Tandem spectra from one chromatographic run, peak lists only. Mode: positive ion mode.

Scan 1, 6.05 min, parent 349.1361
229.197:100 123.009:85 142.075:82 303.176:82 287.193:78 218.176:75 347.080:70 153.993:68 347.136:62 245.119:53 253.204:47 349.135:43 307.268:42

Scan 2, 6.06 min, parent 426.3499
323.308:100 307.264:68 142.172:58 388.269:50 356.151:46 149.135:45 353.767:45 355.154:45 141.843:43 383.196:43 125.095:42 366.948:40 341.203:39 183.237:37 365.120:37 308.270:33 404.209:33 424.290:32 314.218:30 322.309:29 309.190:25 423.201:25 424.212:25 424.836:25 321.280:24 406.136:23 338.005:22 414.432:22 357.144:19 304.800:18 420.152:17 303.741:15 368.138:11 382.195:11 323.117:7

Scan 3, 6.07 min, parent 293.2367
160.133:100 161.133:39 98.060:23 273.223:22 223.041:21 116.107:19 254.155:18 240.066:18 260.068:16 182.828:15 241.063:15 237.149:14 247.114:13 161.901:12 291.223:10

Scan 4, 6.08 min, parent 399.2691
357.149:100 399.273:89 296.300:86 397.304:72 338.268:65 206.977:54 317.252:48 267.167:46 297.307:46 397.214:45 329.187:44 397.258:44 304.154:42 209.173:38 289.068:38 257.121:37 318.703:37 158.892:36 329.050:36 358.153:36 241.206:35 356.155:35 268.894:33 295.809:33 313.203:32 337.124:30 203.138:29 195.065:28 281.248:28 355.156:28 176.831:23 332.213:23 352.152:22 293.019:21 339.093:21 299.817:19

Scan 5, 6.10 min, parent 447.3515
447.355:100 445.315:56 246.120:9 368.108:9 409.159:8 357.156:8 370.146:7 390.792:7 263.236:7 287.163:7 186.941:7 391.221:7 189.162:7 309.982:7 88.095:6 427.326:6 356.160:6 345.311:6 283.140:6 406.101:5 408.201:5 322.316:5 338.265:5 285.143:5 95.082:5 427.132:4 424.193:4 445.123:4 356.912:4 444.724:4 299.273:4 365.143:4 291.010:4 150.111:3 380.249:3 113.019:3

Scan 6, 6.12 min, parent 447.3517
447.354:100 445.313:58 175.013:11 126.054:11 336.197:11 133.986:10 241.135:10 311.156:10 445.379:9 355.143:9 295.156:9 323.232:9 339.262:8 322.220:8 385.120:8 427.215:8 167.103:8 237.107:8 365.155:7 304.231:6 344.287:6 225.163:6 384.952:6 431.260:6 362.668:5 322.307:5 402.903:5 173.078:4 397.770:3 438.514:3

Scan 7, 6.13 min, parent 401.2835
399.280:100 283.264:66 297.304:66 274.998:65 337.132:65 219.062:61 123.078:59 138.078:59 399.366:55 196.165:54 299.790:54 119.086:53 296.295:53 324.704:53 146.905:51 358.153:51 358.206:50 399.173:50 299.056:49 399.321:45 284.256:41 312.295:34 399.117:24 227.060:20 311.852:19 381.963:15

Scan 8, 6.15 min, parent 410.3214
410.326:100 238.822:39 133.078:27 131.058:26 311.223:24 310.304:24 309.172:22 159.130:20 286.906:20 367.097:20 395.313:19 406.686:18 350.295:16 371.153:10 368.138:5

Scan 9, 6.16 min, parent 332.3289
332.331:100 249.001:44 107.082:43 144.929:42 190.165:41 313.276:40 135.002:38 212.245:38 109.101:37 134.948:37 204.029:37 136.109:36 119.083:34 292.138:33 260.219:30 108.914:27 113.877:27 286.953:26

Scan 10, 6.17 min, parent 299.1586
225.135:100 114.002:98 251.229:98 124.120:83 111.083:81 117.089:81 239.025:79 254.092:77 257.247:69 260.155:60 179.882:58 215.193:58 207.177:54 187.224:52 110.107:48 233.872:44 253.119:31 244.005:19 297.276:19

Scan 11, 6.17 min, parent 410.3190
410.323:100 387.940:41 369.147:39 262.758:36 408.285:35 308.305:34 371.170:33 370.134:31 353.165:31 372.158:31 207.197:30 373.207:30 363.017:28 309.169:28 325.899:28 275.239:27 191.171:26 340.832:25 353.015:24 386.159:20 390.956:6

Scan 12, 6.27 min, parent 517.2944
517.298:100 461.153:96 365.127:62 173.082:58 485.790:55 271.190:52 364.729:52 259.177:51 514.359:49 506.809:47 359.043:42 125.097:41 484.296:41 249.196:39 379.175:39 515.280:39 369.300:37 382.986:36 478.140:36 209.153:35 475.155:35 174.027:34 515.406:34 481.161:33 111.072:32 187.077:32 515.344:32 302.968:30 361.668:29 425.140:28 445.131:27 366.125:26 381.193:26 493.236:26

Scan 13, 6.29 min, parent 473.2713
471.323:100 365.137:92 427.758:81 416.303:75 455.478:75 267.184:71 367.158:69 471.113:67 393.167:64 225.175:61 231.060:61 413.287:61 383.146:60 269.172:58 203.178:57 133.075:56 345.163:54 298.919:51 359.209:51 411.154:51 342.204:50 277.072:49 391.993:47 184.206:46 227.201:46 470.409:46 289.088:42 97.072:40 369.255:40 429.097:40 439.824:40 219.032:39 250.949:37 337.015:37 394.163:37 268.986:36

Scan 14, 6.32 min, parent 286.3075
286.309:100 167.142:23 214.127:21 274.148:20 82.080:19 205.188:18 251.842:11 279.196:9 228.781:8 229.197:7 241.018:4

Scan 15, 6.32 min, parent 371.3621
371.361:100 310.308:47 283.264:38 354.333:13 311.314:13 109.108:11 251.166:10 349.774:10 369.183:10 119.021:10 116.963:9 321.142:9 119.954:9 282.280:9 163.162:9 355.282:9 253.221:8 304.957:8 327.694:8 343.904:8 240.925:8 307.185:8 336.332:8 341.822:8 284.280:8 134.058:7 321.367:7 228.974:7 311.982:7 309.267:7 340.910:6 356.352:6 369.308:6 219.259:6 331.155:6

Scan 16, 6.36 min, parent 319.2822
133.089:100 151.103:56 298.217:49 224.118:46 280.201:42 257.249:39 317.213:37 205.126:34

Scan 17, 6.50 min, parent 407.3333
407.338:100 133.083:77 239.152:57 339.161:48 348.669:43 271.292:42 389.329:41 213.228:39 227.195:38 389.950:36 257.239:36 345.144:33 301.996:32 270.978:31 341.244:31 384.245:31 367.101:28 350.143:27 207.043:26 391.201:26 301.909:25 323.224:25 405.331:22 272.007:13 297.846:13 356.694:11 368.188:11 97.101:8 405.255:8

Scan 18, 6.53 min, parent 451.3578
449.374:100 283.175:29 177.112:27 332.187:27 221.143:25 260.133:23 195.126:23 384.963:23 334.182:23 325.331:22 133.087:21 184.943:21 166.936:20 180.992:20 419.247:20 135.004:19 169.193:19 321.966:19 200.086:18 270.152:18 449.036:18 415.020:18 440.165:18 449.276:18 258.255:17 434.273:17 408.116:17 407.180:16 417.273:16 257.249:15 283.274:15 432.338:15 265.923:14 338.247:14 413.270:14 320.272:14

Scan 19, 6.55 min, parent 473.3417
473.347:100 441.749:27 441.261:25 210.121:24 251.870:24 270.982:23 178.949:21 317.199:20 241.039:20 471.255:20 237.152:19 442.268:19 470.931:19 289.159:19 360.666:19 383.364:19 332.275:18 339.166:18 367.261:18 391.150:17 421.957:17 265.158:17 470.383:16 471.320:15 261.145:15 469.239:15 227.147:13 180.989:13 345.185:12 390.084:11 447.705:9 226.943:8 445.308:7

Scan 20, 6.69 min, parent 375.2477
375.249:100 369.441:9 251.914:9 117.068:9 365.280:9 113.129:8 331.140:8 261.769:8 111.049:8 189.954:7 354.910:7 371.886:7 317.918:7 357.054:7 373.349:7 297.884:6 356.727:6 334.185:6 373.275:6 130.021:6 304.949:6 334.149:6 291.709:5 264.199:5 268.004:5 173.890:4 321.148:4 373.134:4 97.891:1 179.802:1

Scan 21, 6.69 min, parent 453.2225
350.338:100 451.261:92 351.212:86 388.928:77 402.760:72 402.264:70 107.911:66 372.177:65 406.245:63 332.906:61 451.214:61 121.996:58 353.150:56 413.264:56 305.151:55 379.097:55 450.327:55 265.109:53 402.870:52 351.342:49 406.959:49 233.112:48 395.012:48 241.070:45 413.195:45 358.899:42 451.307:42

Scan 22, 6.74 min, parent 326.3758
326.378:100 285.279:42 264.976:29 163.111:29 267.079:24 107.055:24 141.992:23 129.987:22 267.278:22 324.173:20 109.101:19 179.219:19 286.286:18 268.089:18 287.280:14 218.102:8 186.223:6

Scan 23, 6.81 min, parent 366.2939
366.295:100 361.233:19 270.142:16 282.203:16 232.975:16 363.385:15 134.092:12 148.943:12 319.197:11 309.001:11 147.113:10 324.324:6 291.193:6 146.153:5 84.035:1 302.998:1

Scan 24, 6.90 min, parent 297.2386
297.241:100 125.987:15 111.116:13 257.253:13 138.134:12 281.241:10 237.106:10 221.226:10 263.242:9 233.227:9 141.123:9 115.076:8 295.163:7 202.778:6 209.158:5 265.816:5 242.214:3

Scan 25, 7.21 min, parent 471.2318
471.236:100 403.898:4 347.114:3 427.716:3 245.050:3 177.992:3 295.190:3 381.305:3 463.463:3 345.814:3 469.374:3 142.941:3 392.244:3 200.140:3 312.143:3 357.908:3 379.233:3 221.889:3 351.290:3 107.024:3 383.305:3 171.093:2 396.727:2 270.974:2 413.853:2 320.073:2 367.289:2 403.138:2 368.872:2 278.783:2 461.982:2

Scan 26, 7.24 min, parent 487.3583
487.359:100 449.244:10 407.192:9 427.222:7 178.117:7 271.062:7 461.208:7 211.088:7 417.769:7 193.919:6 418.343:6 158.092:6 400.772:6 270.803:6 450.336:6 246.123:6 485.299:6 120.958:5 434.269:5 262.030:5 434.215:5 427.181:5 485.112:5 485.149:5 253.873:4 287.196:4 217.870:3

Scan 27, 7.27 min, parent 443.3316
443.332:100 377.259:17 97.065:13 375.460:13 341.262:12 236.815:12 382.316:11 95.084:11 171.031:10 184.900:10 323.220:10 441.298:10 441.331:10 282.119:9 311.303:8 441.239:8 405.214:8 299.969:8 377.978:8 344.974:7 273.038:7 239.234:7 284.914:6 426.268:6 329.942:6 431.403:5

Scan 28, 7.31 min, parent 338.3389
338.339:100 303.301:42 305.985:35 193.129:33 306.156:31 254.279:31 191.185:28 153.125:26 207.033:26 322.308:25 321.976:25 321.320:24 91.052:23 217.239:22 108.083:22 170.155:21 268.258:21 158.959:19 163.149:18 76.043:17 207.211:16 143.128:13 321.006:7

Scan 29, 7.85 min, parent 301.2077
301.210:100 257.242:37 258.253:21 229.036:17 184.887:16 135.115:14 299.204:14 162.933:13 240.236:13 276.267:12 277.267:12 171.028:11 182.917:11 257.935:5

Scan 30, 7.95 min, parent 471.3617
471.365:100 270.983:14 469.278:13 468.787:12 369.269:12 133.092:12 198.777:10 333.138:10 157.088:10 386.335:9 336.934:8 266.306:8 212.975:8 469.382:8 271.124:8 384.901:8 211.068:8 236.745:7 469.354:6 415.288:6 225.073:6 408.659:6 353.031:5 468.313:5 229.022:4 423.287:4 396.386:3

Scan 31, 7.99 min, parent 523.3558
523.358:100 521.338:9 321.227:7 499.293:5 457.339:4 221.116:4 447.321:4 376.876:4 374.196:3 381.289:3 504.365:3 421.242:3 473.508:3 247.245:3 343.180:3 368.371:3 113.898:3 407.372:3 184.062:3 311.258:3 424.905:3 449.398:3 281.044:2 355.379:2 509.234:2 474.196:2 482.182:2 211.105:2 270.322:2 517.196:2

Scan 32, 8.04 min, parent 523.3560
523.363:100 521.334:15 379.299:10 171.104:10 166.124:9 299.173:9 391.201:9 339.288:8 520.375:8 381.300:8 382.745:8 243.123:7 464.218:7 367.413:7 245.138:7 508.692:7 101.059:6 162.051:6 167.925:6 419.219:6 459.300:6 520.293:6 186.998:6 484.200:6 326.305:6 382.714:6 509.388:6 231.138:6 521.233:6 459.385:6 493.718:6 327.316:5 520.570:5 521.615:5

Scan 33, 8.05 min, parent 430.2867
430.289:100 428.313:18 428.319:16 411.888:12 428.272:12 373.223:12 226.950:11 104.011:11 362.918:10 388.792:10 283.244:10 323.686:9 353.304:9 158.020:9 179.194:9 427.325:9 278.986:8 312.284:8 387.267:8 388.271:8 427.272:8 133.082:7 415.337:7 273.140:7 413.372:7 427.241:6 373.388:6 294.934:6 309.026:6 228.180:6 428.693:6

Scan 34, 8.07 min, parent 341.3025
341.306:100 339.280:35 240.829:21 231.825:20 202.110:18 339.225:18 239.087:17 270.018:16 140.066:15 339.734:15 268.268:13 285.297:13 299.290:6 126.980:5

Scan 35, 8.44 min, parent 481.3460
481.353:100 424.229:7 312.323:6 445.274:6 177.109:6 411.331:6 479.353:5 342.844:5 415.202:5 331.734:5 478.192:5 173.080:5 478.932:5 479.294:5 267.291:4 345.240:4 456.710:4 428.037:4 309.274:4 311.170:4 317.067:4 386.957:4 405.864:4 479.211:4 318.028:4 401.234:4 412.324:4 437.360:4 421.226:3 331.064:3 360.821:3 414.197:3 415.275:3 198.062:3 479.538:3

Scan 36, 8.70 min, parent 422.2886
422.289:100 151.012:19 419.289:17 419.759:16 277.022:15 226.943:15 296.192:14 184.882:13 374.898:13 229.191:12 199.094:12 266.225:12 363.305:12 401.658:11 340.994:10 418.759:10 286.910:10 420.279:9 420.226:4

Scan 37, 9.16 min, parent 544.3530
270.977:100 135.005:67 474.939:62 541.402:62 542.343:58 523.280:45 216.934:41 327.129:40 542.023:39 541.324:38 542.695:36 541.292:35 498.581:34 542.847:34 431.404:33 138.111:33 405.969:32 542.437:32 473.361:30 477.171:30 318.824:30 391.886:30 475.919:28 507.459:28 268.963:27 298.761:27 541.870:27 189.045:27 304.953:26 406.948:26 458.950:26 542.561:26

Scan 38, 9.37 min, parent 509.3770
509.379:100 507.324:55 479.379:14 197.079:13 270.976:13 507.784:13 365.199:13 419.939:13 437.233:13 315.265:12 430.906:12 479.793:11 219.880:11 439.262:11 507.416:11 443.058:11 403.229:10 507.187:10 421.208:9 502.153:9 407.203:9 176.119:9 435.915:9 461.330:9 370.079:7 277.800:7 507.125:7 507.385:5 467.355:4 219.963:3

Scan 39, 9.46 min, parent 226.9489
158.963:100 198.120:33 225.110:32 183.100:29 125.113:28 197.111:23 194.093:22 182.088:20

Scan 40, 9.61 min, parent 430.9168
226.952:100 362.924:32 428.311:14 430.912:13 363.933:13 294.936:10 137.063:10 183.119:9 234.869:9 370.096:9 227.961:8 361.105:8 362.111:8 429.318:8 411.025:8 158.960:7 294.333:7 364.927:7 122.879:7 365.060:7 119.897:7 311.290:6 248.841:6 311.318:6 312.302:6 429.276:6 225.046:5 228.953:5 260.968:5 143.169:5

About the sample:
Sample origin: Homo sapiens
Mass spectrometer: maXis
Run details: material: skin swab; clinical group: healthy; method: electrospray ionization (positive), C18 reverse phase, maXis Impact; extract: ethanol-water (1:1)
Study: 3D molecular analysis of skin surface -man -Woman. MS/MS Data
